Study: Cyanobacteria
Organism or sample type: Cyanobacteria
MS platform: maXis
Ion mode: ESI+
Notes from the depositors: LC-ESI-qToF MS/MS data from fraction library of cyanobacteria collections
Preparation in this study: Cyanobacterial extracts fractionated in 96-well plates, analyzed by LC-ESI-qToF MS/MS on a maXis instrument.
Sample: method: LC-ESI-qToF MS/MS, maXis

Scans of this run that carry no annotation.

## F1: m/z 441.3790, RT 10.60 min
strong (>30%): 419.217 401.279 441.380 275.106 67.979 210.110 261.168 357.150 399.250 344.191 438.248 394.864 355.310 306.891 129.988 133.983 399.190 226.956

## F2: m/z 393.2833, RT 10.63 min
strong (>30%): 391.199 333.209 268.972 265.962 158.964 359.247 326.060 327.232 149.039 227.201 149.020 198.954 391.160

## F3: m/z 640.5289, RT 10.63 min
strong (>30%): 583.888 569.321 638.409 129.987 150.129 130.158 267.128 284.276 368.951 119.098 637.904 553.291 554.305 613.763 411.843 570.318 572.268 576.469 219.161 459.798 570.352 513.269 196.994 300.977 574.496 446.884 531.712 165.009

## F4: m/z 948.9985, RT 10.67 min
strong (>30%): 441.299
medium (5-30%): 362.925 442.301 443.302 226.953 158.963 751.830 264.934 430.918 536.282 294.944 880.807 315.162 333.965 242.925 265.969 488.323 226.869 442.869 526.485 270.984 299.191 476.189 177.161 848.227 200.951 404.915 678.896

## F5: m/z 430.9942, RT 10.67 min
strong (>30%): 226.952
medium (5-30%): 158.966 429.319 149.027 394.762 364.452 221.116
weak (<5%): 227.958 293.066 362.924 428.372 309.200 386.961 365.375 248.788 275.175 299.033 429.167 318.879 365.124 429.208 415.251

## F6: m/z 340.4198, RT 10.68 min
strong (>30%): 134.016 165.167 324.309 121.107 338.874 338.116 130.119 270.309 321.781 199.960 338.350

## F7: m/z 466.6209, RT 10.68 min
strong (>30%): 265.960 226.948 419.751 463.777 464.260 463.307 172.118 242.253 464.275 184.898 293.179 349.691 463.263 214.252 98.066
medium (5-30%): 195.127 249.143 382.131 188.071 262.847 337.129 128.152 187.058 435.738 464.787 381.151 166.053 223.138

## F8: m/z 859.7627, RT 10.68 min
strong (>30%): 441.296 442.300
medium (5-30%): 522.591 443.299 226.951 315.158 523.589 442.250 362.923 495.574 266.972 660.799 522.653 354.358
weak (<5%): 316.166 297.089 519.265 232.978 354.804 620.421 441.388 265.959 517.027 321.881 329.172 430.896 494.559 591.505

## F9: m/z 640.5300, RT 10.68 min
strong (>30%): 441.315 570.321 522.598 637.427 638.429 226.955 481.265 136.113 604.869 301.177 265.962 619.916 255.241 283.214 325.019 430.908 457.263 283.262 506.298 541.511 261.124 553.289 625.422 637.588 158.969 637.256 472.955 331.085

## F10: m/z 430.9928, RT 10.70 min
strong (>30%): 226.952
medium (5-30%): 158.961 429.251 311.293 429.316 415.255 303.115 429.167 227.954 159.970 311.328 315.166 389.185 428.723 255.890 228.948
weak (<5%): 389.295 320.874 133.085 294.936 362.988 428.285

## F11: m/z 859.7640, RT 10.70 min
strong (>30%): 441.298
medium (5-30%): 442.301 443.304 226.950
weak (<5%): 158.966 320.863 330.886 857.524 659.836 536.837 522.600 855.920 828.521 210.048 352.896 388.843 436.134 444.306 536.215 676.609 200.946 369.067 478.024 284.295 430.922 438.480 720.874 726.607

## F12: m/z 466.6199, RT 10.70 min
strong (>30%): 463.274 226.954 463.303 210.108 464.280 373.207 464.337 170.197 298.161 214.250 244.258 260.954 443.335 265.966 285.026 436.898 350.992 149.025 463.802 227.950 419.304 427.273 430.282 463.763 330.999 444.132 381.153
